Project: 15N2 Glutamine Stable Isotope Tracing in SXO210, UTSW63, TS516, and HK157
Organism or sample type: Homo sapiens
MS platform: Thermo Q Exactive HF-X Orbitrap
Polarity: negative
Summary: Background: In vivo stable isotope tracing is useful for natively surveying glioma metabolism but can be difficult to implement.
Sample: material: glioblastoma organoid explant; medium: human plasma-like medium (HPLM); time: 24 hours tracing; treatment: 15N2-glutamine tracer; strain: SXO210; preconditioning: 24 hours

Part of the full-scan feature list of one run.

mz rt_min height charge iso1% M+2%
162.903 2.49 9.6e4 - - -
328.155 2.49 9.6e4 - - -
215.129 2.49 9.0e4 - - -
256.086 2.49 8.5e4 - - -
165.023 2.51 2.2e5 - - -
135.948 2.51 1.5e5 - - -
137.996 2.51 9.1e4 - - -
194.988 2.51 8.3e4 - - -
301.217 2.51 7.3e4 - - -
116.959 2.53 1.6e5 - - -
186.113 2.53 7.7e4 - - -
101.042 2.53 6.2e4 - - -
427.289 2.55 1.3e5 - - -
208.958 2.55 1.1e5 - - -
89.044 2.55 1.0e5 - - -
202.907 2.55 8.0e4 - - -
158.127 2.55 8.0e4 - - -
169.834 2.55 6.4e4 - - -
490.277 2.55 5.7e4 - - -
164.035 2.57 5.0e5 - - -
135.915 2.57 3.0e5 - - -
257.006 2.57 2.9e5 - - -
225.286 2.57 2.7e5 - - -
285.126 2.57 2.0e5 - - -
76.957 2.57 1.6e5 - - -
166.014 2.57 1.5e5 - - -
424.307 2.57 1.4e5 - - -
257.925 2.57 1.2e5 - - -
188.951 2.57 9.6e4 - - -
234.872 2.57 9.0e4 - - -
160.061 2.57 9.0e4 - - -
227.165 2.57 7.1e4 - - -
106.041 2.59 5.8e5 - - -
83.025 2.59 4.4e5 - - -
144.975 2.59 2.3e5 - - -
184.938 2.59 2.2e5 - - -
135.975 2.59 1.9e5 - - -
166.040 2.59 1.6e5 - - -
336.898 2.59 1.4e5 - - -
125.035 2.59 1.4e5 - - -
116.962 2.59 1.1e5 - - -
142.996 2.59 9.6e4 - - -
186.518 2.59 9.1e4 - - -
863.565 2.59 8.4e4 - - -
160.969 2.59 8.0e4 - - -
151.042 2.59 7.1e4 - - -
165.059 2.59 6.6e4 - - -
134.925 2.59 6.3e4 - - -
166.025 2.59 5.9e4 - - -
258.921 2.61 3.5e5 - - -
164.980 2.61 2.1e5 - - -
545.260 2.61 1.5e5 - - -
76.983 2.61 1.1e5 - - -
104.004 2.61 1.0e5 - - -
155.038 2.61 9.4e4 - - -
242.088 2.61 9.3e4 - - -
197.082 2.61 7.8e4 - - -
172.061 2.61 7.2e4 - - -
79.957 2.63 3.0e5 - - -
133.992 2.63 1.9e5 - - -
165.015 2.63 1.6e5 - - -
400.262 2.63 1.5e5 - - -
116.972 2.63 1.2e5 - - -
335.223 2.63 1.0e5 - - -
119.037 2.63 9.5e4 - - -
184.061 2.63 8.0e4 - - -
134.866 2.63 6.1e4 - - -
151.903 2.65 1.1e5 - - -
127.001 2.65 8.9e4 - - -
255.064 2.65 6.8e4 - - -
228.160 2.67 4.6e5 - - -
105.019 2.67 1.3e5 - - -
237.871 2.67 1.2e5 - - -
248.973 2.67 1.0e5 - - -
330.919 2.67 9.3e4 - - -
811.532 2.67 7.7e4 - - -
166.957 2.67 6.7e4 - - -
375.042 2.67 6.3e4 - - -
76.982 2.68 1.6e5 - - -
137.991 2.68 1.1e5 - - -
124.003 2.68 8.8e4 - - -
238.901 2.68 7.9e4 - - -
79.957 2.70 2.9e5 - - -
167.053 2.70 9.7e4 - - -
125.061 2.70 9.1e4 - - -
184.109 2.70 6.6e4 - - -
165.058 2.72 4.4e5 - - -
206.047 2.72 3.0e5 - - -
90.010 2.72 2.1e5 - - -
371.244 2.72 1.5e5 - - -
100.004 2.72 1.3e5 - - -
137.970 2.72 1.1e5 - - -
174.962 2.72 1.1e5 - - -
103.957 2.72 9.4e4 - - -
127.076 2.72 8.3e4 - - -
341.206 2.72 7.9e4 - - -
120.045 2.72 7.5e4 - - -
93.018 2.72 7.3e4 - - -
342.134 2.72 6.6e4 - - -
165.022 2.74 3.0e5 - - -
87.020 2.74 2.1e5 - - -
182.988 2.74 1.3e5 - - -
147.030 2.74 1.1e5 - - -
112.004 2.74 9.4e4 - - -
353.216 2.74 6.5e4 - - -
162.956 2.74 6.0e4 - - -
228.932 2.74 5.9e4 - - -
79.957 2.76 2.9e5 - - -
98.949 2.76 1.8e5 - - -
122.967 2.76 1.1e5 - - -
276.931 2.76 1.0e5 - - -
297.101 2.76 1.0e5 - - -
158.970 2.76 9.7e4 - - -
358.187 2.76 8.1e4 - - -
300.026 2.78 1.1e5 - - -
361.198 2.78 1.1e5 - - -
186.933 2.78 1.1e5 - - -
266.010 2.78 1.0e5 - - -
888.569 2.78 8.6e4 - - -
302.928 2.78 7.9e4 - - -
196.900 2.80 1.2e5 - - -
187.001 2.82 2.2e5 - - -
178.054 2.82 1.9e5 - - -
92.928 2.82 1.6e5 - - -
297.047 2.82 1.3e5 - - -
273.065 2.82 1.2e5 - - -
154.014 2.82 1.1e5 - - -
141.056 2.82 7.6e4 - - -
130.992 2.82 7.2e4 - - -
124.040 2.82 6.9e4 - - -
208.015 2.82 5.9e4 - - -
151.903 2.84 1.4e5 - - -
154.998 2.84 1.2e5 - - -
212.979 2.84 8.5e4 - - -
355.098 2.84 6.6e4 - - -
154.950 2.84 6.4e4 - - -
240.059 2.84 5.7e4 - - -
288.058 2.86 2.6e5 - - -
185.112 2.86 1.2e5 - - -
165.024 2.86 1.0e5 - - -
179.038 2.86 8.7e4 - - -
256.086 2.86 8.4e4 - - -
244.997 2.86 6.6e4 - - -
270.880 2.86 6.4e4 - - -
314.928 2.86 6.1e4 - - -
88.040 2.87 1.6e5 - - -
861.550 2.87 1.5e5 - - -
243.123 2.87 1.3e5 - - -
145.983 2.87 9.5e4 - - -
72.009 2.87 9.1e4 - - -
305.249 2.87 6.6e4 - - -
172.915 2.87 6.4e4 - - -
135.916 2.89 2.7e5 - - -
330.919 2.89 9.0e4 - - -
162.019 2.89 7.3e4 - - -
245.037 2.89 5.7e4 - - -
339.075 2.89 5.6e4 - - -
188.939 2.91 1.6e5 - - -
254.906 2.91 1.0e5 - - -
182.931 2.91 8.7e4 - - -
309.153 2.91 7.4e4 - - -
71.014 2.91 7.4e4 - - -
271.227 2.91 5.2e4 - - -
221.082 2.93 6.0e5 1 16 -
254.961 2.93 1.4e5 - - -
250.036 2.93 1.4e5 - - -
838.560 2.93 1.3e5 - - -
238.901 2.93 1.2e5 - - -
206.906 2.93 1.1e5 - - -
862.553 2.93 9.7e4 - - -
163.003 2.93 9.0e4 - - -
213.113 2.93 6.1e4 - - -
325.191 2.93 5.8e4 - - -
135.948 2.95 1.6e5 - - -
200.912 2.95 1.6e5 - - -
248.057 2.95 1.6e5 - - -
196.025 2.95 1.2e5 - - -
94.925 2.95 1.2e5 - - -
146.046 2.95 1.2e5 - - -
95.985 2.95 1.1e5 - - -
202.975 2.95 1.1e5 - - -
863.565 2.95 9.7e4 - - -
236.105 2.95 9.3e4 - - -
254.875 2.95 9.1e4 - - -
201.113 2.95 8.9e4 - - -
158.989 2.95 7.0e4 - - -
96.985 2.97 5.3e5 - - -
168.050 2.97 4.2e5 - - -
374.044 2.97 1.3e5 - - -
87.010 2.97 1.3e5 - - -
155.005 2.97 1.1e5 - - -
353.200 2.97 1.0e5 - - -
158.126 2.97 8.8e4 - - -
139.015 2.97 7.0e4 - - -
248.973 2.97 6.6e4 - - -
99.006 2.99 3.4e5 - - -
99.020 2.99 2.3e5 - - -
227.129 2.99 2.1e5 - - -
76.958 2.99 1.4e5 - - -
166.015 2.99 1.3e5 - - -
162.960 2.99 1.1e5 - - -
105.936 2.99 1.1e5 - - -
180.952 2.99 8.9e4 - - -
170.101 3.01 1.1e5 - - -
80.917 3.01 7.6e4 - - -
244.982 3.01 7.1e4 - - -
271.105 3.03 2.6e5 - - -
142.020 3.03 1.6e5 - - -
244.997 3.03 8.0e4 - - -
337.236 3.03 7.2e4 - - -
125.024 3.03 6.8e4 - - -
367.358 3.03 5.8e4 - - -
78.967 3.05 3.1e5 - - -
140.986 3.05 2.1e5 - - -
214.939 3.05 1.2e5 - - -
74.962 3.05 1.1e5 - - -
341.179 3.05 8.2e4 - - -
101.042 3.05 6.9e4 - - -
213.964 3.07 6.2e5 - - -
152.986 3.07 4.2e5 - - -
193.050 3.07 1.3e5 - - -
228.205 3.07 1.0e5 - - -
237.080 3.07 1.0e5 - - -
226.007 3.07 7.5e4 - - -
173.957 3.08 5.8e5 - - -
232.979 3.08 2.1e5 - - -
377.142 3.08 1.9e5 - - -
165.015 3.08 1.7e5 - - -
311.295 3.08 1.2e5 - - -
211.028 3.08 1.1e5 - - -
332.173 3.08 1.1e5 - - -
142.996 3.08 9.2e4 - - -
239.987 3.08 9.0e4 - - -
196.900 3.08 7.4e4 - - -
155.037 3.10 1.8e5 - - -
105.019 3.10 1.3e5 - - -
433.332 3.10 1.0e5 - - -
836.540 3.10 8.5e4 - - -
132.066 3.12 3.3e5 - - -
292.891 3.12 1.5e5 - - -
207.051 3.12 1.4e5 - - -
137.996 3.12 1.2e5 - - -
124.002 3.12 9.9e4 - - -
167.053 3.12 9.7e4 - - -
197.049 3.12 9.2e4 - - -
313.238 3.12 9.2e4 - - -
401.200 3.12 9.1e4 - - -
140.071 3.12 8.3e4 - - -
291.160 3.12 7.3e4 - - -
168.033 3.12 7.0e4 - - -
160.949 3.14 2.7e5 - - -
158.970 3.14 1.1e5 - - -
71.014 3.14 9.7e4 - - -
103.040 3.14 9.5e4 - - -
299.259 3.14 8.6e4 - - -
172.061 3.14 8.6e4 - - -
192.088 3.16 3.5e5 - - -
104.072 3.16 3.2e5 - - -
130.957 3.16 3.0e5 - - -
165.022 3.16 2.6e5 - - -
301.023 3.16 1.0e5 - - -
240.969 3.16 9.6e4 - - -
326.851 3.16 7.8e4 - - -
228.932 3.16 7.6e4 - - -
283.137 3.16 7.2e4 - - -
250.124 3.16 6.5e4 - - -
123.904 3.16 5.9e4 - - -
122.967 3.18 7.5e4 - - -
204.913 3.20 3.7e5 - - -
165.059 3.20 1.6e5 - - -
160.911 3.20 1.4e5 - - -
151.902 3.20 1.4e5 - - -
75.962 3.20 1.2e5 - - -
108.902 3.20 1.1e5 - - -
335.223 3.20 8.7e4 - - -
229.063 3.20 8.7e4 - - -
374.245 3.20 7.4e4 - - -
820.571 3.22 1.1e5 - - -
170.101 3.22 8.6e4 - - -
109.004 3.22 8.0e4 - - -
330.919 3.22 6.9e4 - - -
227.004 3.22 5.8e4 - - -
94.982 3.24 6.3e5 - - -
170.997 3.24 4.1e5 - - -
165.024 3.24 2.1e5 - - -
94.986 3.24 1.9e5 - - -
270.935 3.24 1.2e5 - - -
305.248 3.24 1.1e5 - - -
246.057 3.26 5.4e5 - - -
76.983 3.26 1.5e5 - - -
299.149 3.26 1.5e5 - - -
102.056 3.26 1.5e5 - - -
244.906 3.26 1.4e5 - - -
116.962 3.26 1.1e5 - - -
238.901 3.26 1.1e5 - - -
333.091 3.26 7.3e4 - - -
135.974 3.27 2.6e5 - - -
165.015 3.27 1.9e5 - - -
166.051 3.27 1.4e5 - - -
162.866 3.27 1.3e5 - - -
116.972 3.27 1.1e5 - - -
353.216 3.27 9.9e4 - - -
158.127 3.27 9.9e4 - - -
192.049 3.27 8.2e4 - - -
168.913 3.27 7.9e4 - - -
247.137 3.27 7.7e4 - - -
211.134 3.27 7.2e4 - - -
120.035 3.29 5.9e5 - - -
185.028 3.29 2.3e5 - - -
132.954 3.29 1.2e5 - - -
125.061 3.29 8.5e4 - - -
182.915 3.29 8.2e4 - - -
192.957 3.31 2.6e5 - - -
101.062 3.31 1.9e5 - - -
298.943 3.31 1.2e5 - - -
197.155 3.31 9.0e4 - - -
141.924 3.31 8.6e4 - - -
172.915 3.31 6.7e4 - - -
157.989 3.33 3.1e5 - - -
115.940 3.33 1.6e5 - - -
134.047 3.33 1.3e5 - - -
103.957 3.33 1.3e5 - - -
379.252 3.33 1.2e5 - - -
270.880 3.33 1.1e5 - - -
137.971 3.33 1.0e5 - - -
381.203 3.33 8.7e4 - - -
72.009 3.33 6.5e4 - - -
173.949 3.35 4.2e5 - - -
136.991 3.35 4.2e5 - - -
220.887 3.35 2.7e5 - - -
175.948 3.35 2.2e5 - - -
156.955 3.35 2.0e5 - - -
154.967 3.35 1.5e5 - - -
153.900 3.35 1.4e5 - - -
260.879 3.35 1.2e5 - - -
297.101 3.35 9.9e4 - - -
114.959 3.35 9.8e4 - - -
167.026 3.35 9.8e4 - - -
209.916 3.35 9.5e4 - - -
159.030 3.35 9.3e4 - - -
145.983 3.35 8.0e4 - - -
121.026 3.35 7.0e4 - - -
149.905 3.37 5.6e5 - - -
266.151 3.37 3.8e5 - - -
217.072 3.37 2.6e5 - - -
293.175 3.37 2.3e5 - - -
154.965 3.37 1.7e5 - - -
121.005 3.37 1.1e5 - - -
299.202 3.37 9.2e4 - - -
341.179 3.37 8.2e4 - - -
272.019 3.37 6.3e4 - - -
196.065 3.39 6.4e5 - - -
173.118 3.39 5.9e5 - - -
298.156 3.39 3.8e5 - - -
206.960 3.39 2.9e5 - - -
151.903 3.39 2.3e5 - - -
285.271 3.39 1.5e5 - - -
133.992 3.39 1.1e5 - - -
137.910 3.39 1.1e5 - - -
283.211 3.39 1.0e5 - - -
300.490 3.39 9.9e4 - - -
142.051 3.39 9.5e4 - - -
150.947 3.39 9.5e4 - - -
355.098 3.39 8.2e4 - - -
160.061 3.39 8.1e4 - - -
284.024 3.39 6.3e4 - - -
139.015 3.39 5.6e4 - - -
238.108 3.41 5.1e5 - - -
180.033 3.41 4.6e5 - - -
284.096 3.41 3.5e5 - - -
210.914 3.41 3.4e5 - - -
194.940 3.41 3.3e5 - - -
194.937 3.41 1.8e5 - - -
341.196 3.41 1.7e5 - - -
301.217 3.41 1.2e5 - - -
326.197 3.41 1.2e5 - - -
179.038 3.41 1.1e5 - - -
236.105 3.41 1.0e5 - - -
123.904 3.41 1.0e5 - - -
275.092 3.41 9.7e4 - - -
198.965 3.41 9.4e4 - - -
375.042 3.41 9.1e4 - - -
172.061 3.41 8.0e4 - - -
240.870 3.41 6.9e4 - - -
169.833 3.41 6.4e4 - - -
309.170 3.43 5.3e5 1 26 -
199.007 3.43 3.9e5 - - -
224.013 3.43 1.6e5 - - -
227.165 3.43 1.4e5 - - -
99.020 3.43 1.3e5 - - -
132.929 3.43 1.3e5 - - -
299.259 3.43 1.3e5 - - -
84.009 3.43 1.2e5 - - -
433.332 3.43 1.1e5 - - -
165.015 3.45 2.6e5 - - -
94.984 3.45 2.4e5 - - -
241.144 3.45 2.3e5 - - -
142.957 3.45 1.9e5 - - -
358.187 3.45 1.6e5 - - -
150.989 3.45 1.4e5 - - -
